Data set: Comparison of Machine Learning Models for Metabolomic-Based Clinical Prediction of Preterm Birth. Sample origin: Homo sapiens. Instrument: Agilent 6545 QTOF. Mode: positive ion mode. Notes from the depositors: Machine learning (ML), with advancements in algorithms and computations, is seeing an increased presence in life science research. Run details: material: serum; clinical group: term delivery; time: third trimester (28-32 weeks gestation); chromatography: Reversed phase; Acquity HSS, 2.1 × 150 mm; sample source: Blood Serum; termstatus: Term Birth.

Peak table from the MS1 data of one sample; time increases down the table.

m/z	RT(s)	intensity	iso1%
886.511	288	1.2e3	-
111.525	288	6.5e2	-
917.527	288	6.4e2	59
112.533	288	6.1e2	-
685.102	288	2.4e3	51
345.150	288	1.4e3	-
414.234	288	1.0e3	-
894.013	288	7.0e2	100
643.370	288	6.6e2	-
912.799	288	5.9e2	147
864.407	289	3.8e3	31
684.851	289	1.6e3	133
432.707	289	1.4e3	46
698.405	289	8.3e2	57
301.456	289	8.1e2	-
406.259	289	6.8e2	-
158.117	289	6.5e2	-
306.205	289	2.4e3	23
189.050	289	7.1e2	-
251.124	289	4.6e3	-
269.135	289	4.4e3	11
165.088	289	3.5e3	9
161.057	289	2.3e3	-
122.058	289	1.4e3	-
451.681	289	1.0e3	41
887.012	289	9.2e2	58
260.139	289	6.7e2	-
110.060	289	6.2e2	-
197.078	290	2.1e3	-
676.668	290	1.4e3	120
215.125	290	1.4e3	-
895.014	290	1.2e3	87
580.344	290	1.1e3	-
753.938	290	6.3e2	54
846.988	290	6.2e2	-
421.239	290	4.2e3	17
475.323	290	3.7e3	21
249.109	290	3.0e3	14
788.465	290	1.6e3	-
613.338	290	1.5e3	33
95.086	290	1.4e3	-
257.099	290	1.2e3	-
483.274	290	1.1e3	-
837.481	290	7.3e2	74
318.164	290	1.2e3	31
950.548	290	1.2e3	84
886.010	290	9.0e2	-
594.843	290	8.8e2	-
151.075	290	6.7e2	-
957.572	291	2.3e3	51
123.080	291	1.7e3	-
538.808	291	1.6e3	22
224.125	291	1.4e3	-
941.544	291	1.1e3	90
233.115	291	1.0e3	-
472.283	291	8.6e2	55
109.101	291	8.5e2	-
698.904	291	6.1e2	-
271.114	291	2.0e3	13
191.067	291	1.3e3	-
297.179	291	1.0e3	-
483.775	291	7.1e2	-
172.133	291	2.0e3	-
945.564	291	1.7e3	-
157.085	291	1.7e3	-
655.733	291	8.0e2	-
455.260	291	7.1e2	-
203.065	291	6.8e2	-
247.055	292	2.1e3	-
201.112	292	1.3e3	-
461.292	292	1.1e3	51
137.059	292	1.0e3	-
789.464	292	9.4e2	-
754.439	292	7.3e2	-
355.210	292	1.4e3	23
141.536	292	1.0e3	-
97.065	292	9.3e2	-
949.547	292	6.8e2	-
271.060	292	2.4e3	-
847.507	292	1.6e3	-
212.126	292	1.5e3	-
231.122	292	5.9e2	-
997.579	293	1.0e3	50
98.044	293	7.8e2	-
809.472	293	7.7e2	73
229.104	293	4.8e3	9
352.164	293	2.7e3	17
317.155	293	1.5e3	-
372.224	293	1.1e3	-
525.302	293	1.0e3	-
315.136	293	8.2e2	-
143.070	294	6.7e2	-
527.817	294	6.0e2	-
997.079	294	7.3e2	96
655.534	294	6.5e2	-
363.154	294	6.9e2	-
920.538	294	6.8e2	-
899.533	295	1.2e3	69
539.311	295	1.1e3	-
483.288	295	1.0e3	32
309.130	295	9.7e2	-
182.087	295	8.5e2	-
167.106	295	9.3e2	-
703.412	295	9.0e2	59
244.123	295	8.7e2	-
265.140	295	8.1e2	-
268.151	296	1.4e3	-
297.093	296	1.2e3	-
182.190	296	1.1e3	-
516.826	296	8.8e2	71
217.154	296	1.7e3	-
594.343	296	1.6e3	-
383.195	296	7.8e2	-
199.094	296	2.6e3	11
340.176	296	1.2e3	33
657.370	296	8.3e2	51
572.359	296	6.7e2	-
275.124	296	6.6e2	-
387.161	297	1.0e3	-
327.140	297	2.7e3	-
650.380	297	1.2e3	45
435.218	297	8.9e2	-
178.086	297	1.3e3	-
132.080	297	9.3e2	-
706.414	297	7.3e2	-
976.573	297	7.2e2	-
183.101	298	1.0e3	-
345.187	298	6.5e2	-
109.064	298	1.7e3	-
159.092	298	7.1e2	-
124.533	298	6.1e2	-
279.180	298	3.5e3	14
140.094	298	2.2e3	-
169.086	298	1.7e3	-
814.481	298	7.2e2	-
465.265	299	2.6e3	22
636.371	299	7.5e2	55
761.448	299	1.5e3	-
649.876	299	1.3e3	-
213.146	299	1.2e3	-
165.089	299	8.5e2	-
742.301	299	6.0e2	-
210.110	300	7.8e2	-
222.111	300	6.6e2	-
179.064	300	4.2e3	10
281.098	300	2.7e3	-
196.094	300	1.1e3	-
761.947	300	6.5e2	-
207.098	300	2.5e3	18
705.412	300	1.6e3	78
747.438	300	6.4e2	-
231.122	301	2.4e3	-
175.073	301	9.4e2	-
760.944	301	1.4e3	-
164.557	301	1.1e3	-
691.412	301	7.0e2	-
362.189	302	1.2e3	44
816.480	302	1.7e3	50
372.224	302	6.5e2	-
279.119	302	1.4e3	-
153.090	302	1.3e3	-
925.547	302	5.9e2	-
181.084	303	2.4e3	16
111.080	303	2.4e3	-
816.980	303	1.4e3	-
872.012	303	1.3e3	124
928.549	303	8.3e2	-
171.101	303	6.7e2	-
361.182	303	1.6e3	-
114.091	303	1.5e3	-
257.099	303	8.0e2	-
95.086	303	6.1e2	-
282.130	304	9.4e2	-
873.015	304	7.5e2	-
219.098	305	1.3e3	-
244.107	305	7.3e2	-
934.552	305	5.9e2	-
401.176	305	2.6e3	20
927.548	305	1.4e3	91
257.069	305	6.1e2	-
188.070	305	6.0e2	-
221.114	305	3.5e3	14
201.111	305	8.4e2	-
479.245	305	6.9e2	-
257.171	305	6.0e2	-
177.088	306	1.8e3	-
149.551	306	8.6e2	-
317.156	306	8.1e2	-
263.086	306	7.9e2	-
104.044	306	1.9e3	-
167.593	306	1.1e3	-
124.557	306	3.9e3	-
251.184	306	3.8e3	15
509.291	306	1.3e3	-
279.083	306	9.5e2	-
984.083	306	8.1e2	67
255.206	306	7.2e2	-
281.174	306	6.3e2	-
335.137	307	2.7e3	-
212.059	307	2.4e3	-
150.089	307	2.2e3	-
145.070	307	1.9e3	-
983.582	307	1.4e3	-
189.088	307	3.9e3	10
239.089	307	3.3e3	13
213.146	307	1.4e3	-
384.202	308	8.5e2	48
125.059	308	7.4e2	-
287.145	308	1.9e3	14
983.080	308	1.0e3	-
228.120	308	6.2e2	-
483.292	309	8.8e2	-
594.360	309	6.7e2	-
167.070	310	7.8e2	-
157.133	310	1.5e3	-
247.093	311	9.2e2	-
163.549	311	7.8e2	-
256.165	311	8.2e2	-
406.214	312	9.0e2	-
313.125	312	4.5e3	11
291.111	312	2.5e3	-
164.104	312	3.2e3	17
240.120	312	2.8e3	-
553.317	312	7.6e2	-
131.085	312	7.1e2	-
224.126	312	7.0e2	-
249.109	313	1.5e3	-
267.156	313	1.9e3	-
405.207	313	1.7e3	-
263.124	314	1.4e3	-
135.044	314	1.3e3	-
107.512	314	7.6e2	-
167.106	314	1.1e3	-
208.130	315	1.1e3	-
312.142	315	2.0e3	-
255.120	315	2.9e3	-
207.158	315	2.1e3	15
217.106	315	2.1e3	-
123.057	315	1.6e3	-
670.993	315	7.4e2	107
130.123	316	3.3e3	-
731.756	316	8.5e2	55
134.071	316	6.1e2	-
698.784	316	4.1e3	74
717.757	316	3.9e3	66
720.766	316	3.4e3	66
329.120	316	8.4e2	-
728.747	316	6.8e2	64
283.114	316	2.8e3	16
386.240	317	7.5e2	-
305.134	317	9.9e2	-
321.130	318	2.1e3	-
295.150	318	1.8e3	-
353.119	318	1.4e3	-
227.089	318	7.7e2	-
497.308	318	7.0e2	-
389.179	318	2.0e3	17
383.202	318	1.9e3	16
223.072	319	2.0e3	-
172.133	319	8.4e2	-
337.124	319	7.4e2	-
327.140	320	2.5e3	17
287.124	320	1.0e3	-
302.211	320	6.8e2	-
223.093	320	3.3e3	-
186.148	320	1.3e3	-
450.240	320	7.1e2	-
449.234	321	1.2e3	-
479.281	321	4.4e3	19
228.128	321	6.3e2	-
221.114	321	3.0e3	14
245.114	321	2.7e3	18
231.023	321	8.2e2	-
149.044	321	6.3e2	-
265.104	322	1.2e3	-
171.049	322	9.8e2	-
267.120	323	2.2e3	16
163.073	323	6.6e2	-
347.106	323	6.2e2	-
215.065	323	2.6e3	11
153.090	324	1.3e3	-
362.221	324	1.2e3	-
209.048	325	1.2e3	-
223.130	325	3.4e3	12
219.098	325	3.1e3	11
197.116	325	1.0e3	-
331.170	325	7.1e2	-
638.723	326	3.8e3	55
197.078	326	2.0e3	-
308.145	326	1.1e3	-
641.730	326	6.9e2	63
619.750	326	4.1e3	53
630.740	326	1.7e3	64
272.162	326	1.0e3	-
167.038	326	6.4e2	-
237.109	326	3.6e3	11
286.200	326	1.7e3	21
315.142	326	8.0e2	-
523.307	327	2.8e3	22
112.084	327	8.1e2	-
127.538	327	6.9e2	-
209.114	327	3.9e3	15
163.133	327	3.0e3	-
355.135	327	2.0e3	-
247.086	327	1.0e3	-
493.259	327	9.2e2	44
221.077	328	1.0e3	-
232.190	328	6.7e2	-
223.169	329	1.1e3	-
313.125	329	7.0e2	-
241.203	329	1.6e3	39
336.141	329	7.6e2	-
241.104	329	2.9e3	14
123.080	330	1.8e3	-
279.119	330	1.7e3	-
282.205	330	9.8e2	-
287.145	330	8.4e2	-
199.081	330	6.0e2	-
273.168	331	3.6e3	12
139.006	331	2.1e3	-
268.085	331	1.4e3	-
180.033	331	1.4e3	-
406.248	331	1.4e3	-
235.093	331	1.1e3	-
135.048	331	7.2e2	-
208.085	331	4.6e3	24
415.162	331	3.3e3	20
171.101	331	3.3e3	8
125.541	331	2.0e3	-
421.179	331	1.8e3	-
125.096	331	1.4e3	-
603.266	331	7.6e2	-
309.130	331	2.5e3	15
284.056	331	9.8e2	-
327.140	331	9.4e2	-
283.049	331	9.4e2	-
160.057	331	6.8e2	-
309.166	332	1.7e3	-
230.098	332	9.0e2	-
567.333	332	1.7e3	-
375.197	332	9.6e2	-
233.137	332	1.8e3	-
215.127	333	3.3e3	14
345.187	333	1.7e3	23
372.236	333	6.5e2	-
277.101	333	1.6e3	-
537.286	333	6.3e2	-
272.155	333	6.2e2	-
156.559	333	1.1e3	-
216.195	333	6.0e2	-
271.151	334	3.8e3	-
101.059	334	8.9e2	-
244.169	334	5.9e2	-
234.993	334	5.9e2	-
160.991	335	3.5e3	-
241.104	335	3.2e3	-
329.156	335	1.9e3	-
217.989	335	8.0e2	-
206.114	335	7.0e2	-
202.017	335	1.8e3	-
208.034	335	1.4e3	-
262.987	335	5.9e2	-
197.115	336	1.3e3	-
231.170	336	1.0e3	-
235.153	336	9.0e2	-
331.150	337	1.6e3	-
281.098	337	1.4e3	-
213.073	337	7.0e2	-
249.109	337	4.2e3	13
271.114	337	2.6e3	10
285.166	337	2.4e3	14
388.232	338	2.6e3	24
611.359	338	1.0e3	-
410.213	338	6.4e2	-
238.141	338	1.6e3	-
109.101	338	1.2e3	-
319.150	338	9.4e2	-
161.065	338	5.9e2	-
210.102	338	2.3e3	21
213.110	338	2.1e3	-
131.001	338	1.9e3	-
191.128	338	1.0e3	-
99.081	338	9.6e2	-
126.548	338	9.1e2	-
155.106	338	8.2e2	-
172.028	338	6.4e2	-
135.554	339	2.0e3	-
275.079	339	1.9e3	-
217.081	339	1.7e3	-
208.130	339	1.7e3	-
177.088	339	1.2e3	-
292.069	339	9.4e2	-
265.140	339	1.7e3	-
186.221	339	1.2e3	-
303.119	339	8.8e2	-
162.090	339	6.6e2	-
307.150	340	1.6e3	20
305.098	340	6.3e2	-
167.118	340	3.0e3	12
419.223	340	1.3e3	-
